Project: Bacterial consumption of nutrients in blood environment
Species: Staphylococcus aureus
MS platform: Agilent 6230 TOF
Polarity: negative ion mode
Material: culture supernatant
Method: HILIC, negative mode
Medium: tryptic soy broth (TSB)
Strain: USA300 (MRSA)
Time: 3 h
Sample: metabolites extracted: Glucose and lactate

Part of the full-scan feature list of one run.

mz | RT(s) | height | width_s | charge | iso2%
1011.507 | 780 | 2.1e4 | 6 | 1 | 27
485.226 | 780 | 1.7e4 | 5 | 1 | -
323.070 | 780 | 7.0e3 | 348 | - | -
1033.490 | 781 | 1.5e4 | 5 | - | -
232.942 | 781 | 6.1e3 | 12 | - | -
781.423 | 784 | 1.5e4 | 6 | 1 | 48
885.504 | 786 | 6.7e3 | 6 | 1 | -
757.446 | 787 | 3.9e4 | 5 | 1 | 11
196.943 | 787 | 2.7e4 | 44 | - | -
168.948 | 788 | 1.6e4 | 43 | - | -
222.983 | 788 | 7.5e3 | 42 | - | -
592.274 | 788 | 6.2e3 | 10 | 2 | -
324.941 | 789 | 2.5e4 | 39 | 1 | -
246.959 | 789 | 2.5e4 | 38 | - | -
214.960 | 789 | 1.5e4 | 37 | - | -
198.944 | 789 | 9.5e3 | 5 | - | -
152.978 | 789 | 8.5e3 | 23 | - | -
264.937 | 790 | 1.2e4 | 166 | - | -
622.285 | 790 | 8.9e3 | 5 | - | -
298.932 | 790 | 7.3e3 | 12 | - | -
212.963 | 791 | 1.7e4 | 46 | - | -
307.937 | 791 | 1.3e4 | 155 | - | -
254.970 | 791 | 6.8e3 | 12 | - | -
207.975 | 791 | 6.4e3 | 5 | - | -
90.136 | 792 | 1.2e4 | 14 | - | -
296.942 | 793 | 1.1e4 | 17 | - | -
359.104 | 794 | 6.8e3 | 9 | - | -
197.021 | 794 | 6.3e3 | 27 | - | -
290.941 | 795 | 5.1e4 | 157 | - | -
222.904 | 795 | 7.5e3 | 39 | - | -
272.964 | 796 | 6.5e3 | 95 | - | -
134.890 | 797 | 3.2e4 | 161 | - | -
144.922 | 798 | 3.6e4 | 162 | - | -
280.937 | 798 | 1.3e4 | 158 | - | -
136.883 | 798 | 1.3e4 | 24 | - | -
291.942 | 798 | 8.0e3 | 131 | - | -
246.925 | 799 | 2.6e4 | 42 | - | -
357.035 | 799 | 1.2e4 | 84 | - | -
267.847 | 800 | 7.7e3 | 156 | - | -
374.922 | 801 | 1.7e4 | 151 | - | -
335.059 | 801 | 1.6e4 | 98 | 1 | -
198.944 | 801 | 9.7e3 | 30 | - | -
292.940 | 801 | 7.8e3 | 157 | - | -
414.986 | 801 | 6.5e3 | 28 | - | -
210.964 | 802 | 2.0e4 | 7 | - | -
314.929 | 803 | 6.2e3 | 24 | - | -
296.938 | 805 | 1.1e4 | 11 | - | -
298.919 | 805 | 6.9e3 | 15 | - | -
236.961 | 806 | 1.1e4 | 35 | - | -
308.938 | 807 | 1.6e4 | 154 | - | -
985.462 | 807 | 8.2e3 | 13 | 2 | -
112.937 | 808 | 1.7e4 | 15 | - | -
1050.982 | 808 | 8.4e3 | 15 | 2 | -
186.917 | 808 | 7.0e3 | 40 | - | -
274.951 | 809 | 1.5e4 | 117 | - | -
1038.002 | 809 | 7.1e3 | 38 | - | -
1051.983 | 811 | 8.7e3 | 16 | 2 | -
137.004 | 811 | 6.2e3 | 19 | - | -
111.865 | 812 | 8.5e3 | 8 | - | -
252.990 | 813 | 6.3e3 | 33 | - | -
1037.983 | 816 | 6.9e3 | 31 | - | -
298.910 | 818 | 6.9e3 | 15 | - | -
252.985 | 819 | 6.5e3 | 8 | - | -
136.888 | 820 | 1.1e4 | 123 | - | -
154.903 | 820 | 6.9e3 | 9 | - | -
215.870 | 822 | 8.9e3 | 149 | - | -
414.984 | 823 | 7.3e3 | 16 | - | -
340.926 | 826 | 7.1e3 | 140 | - | -
296.909 | 829 | 1.4e4 | 29 | - | -
296.975 | 829 | 1.1e4 | 110 | - | -
253.828 | 829 | 7.8e3 | 71 | - | -
174.981 | 831 | 9.1e3 | 55 | - | -
270.951 | 831 | 7.9e3 | 21 | - | -
296.903 | 833 | 1.1e4 | 7 | - | -
197.025 | 833 | 7.5e3 | 148 | - | -
175.980 | 834 | 1.5e4 | 140 | - | -
212.963 | 835 | 9.2e3 | 30 | - | -
1021.666 | 838 | 8.6e3 | 7 | - | -
298.906 | 838 | 7.3e3 | 7 | - | -
155.866 | 842 | 8.5e3 | 142 | - | -
1021.630 | 843 | 8.3e3 | 8 | - | -
252.983 | 843 | 7.3e3 | 56 | - | -
154.897 | 845 | 7.3e3 | 13 | - | -
112.937 | 851 | 1.5e4 | 16 | - | -
163.896 | 852 | 9.8e3 | 175 | - | -
357.026 | 854 | 8.7e3 | 11 | - | -
239.828 | 854 | 8.3e3 | 91 | - | -
315.832 | 855 | 1.5e4 | 136 | - | -
268.801 | 855 | 6.7e3 | 50 | - | -
288.860 | 856 | 6.4e3 | 66 | - | -
1038.000 | 857 | 6.1e3 | 11 | - | -
116.928 | 858 | 1.2e4 | 127 | - | -
90.138 | 858 | 1.2e4 | 12 | - | -
153.868 | 861 | 9.9e3 | 142 | - | -
256.821 | 861 | 9.7e3 | 139 | - | -
246.927 | 865 | 1.4e4 | 154 | - | -
351.082 | 865 | 8.8e3 | 172 | - | -
111.866 | 866 | 9.1e3 | 24 | - | -
169.833 | 868 | 1.4e4 | 117 | - | -
218.961 | 868 | 1.2e4 | 18 | - | -
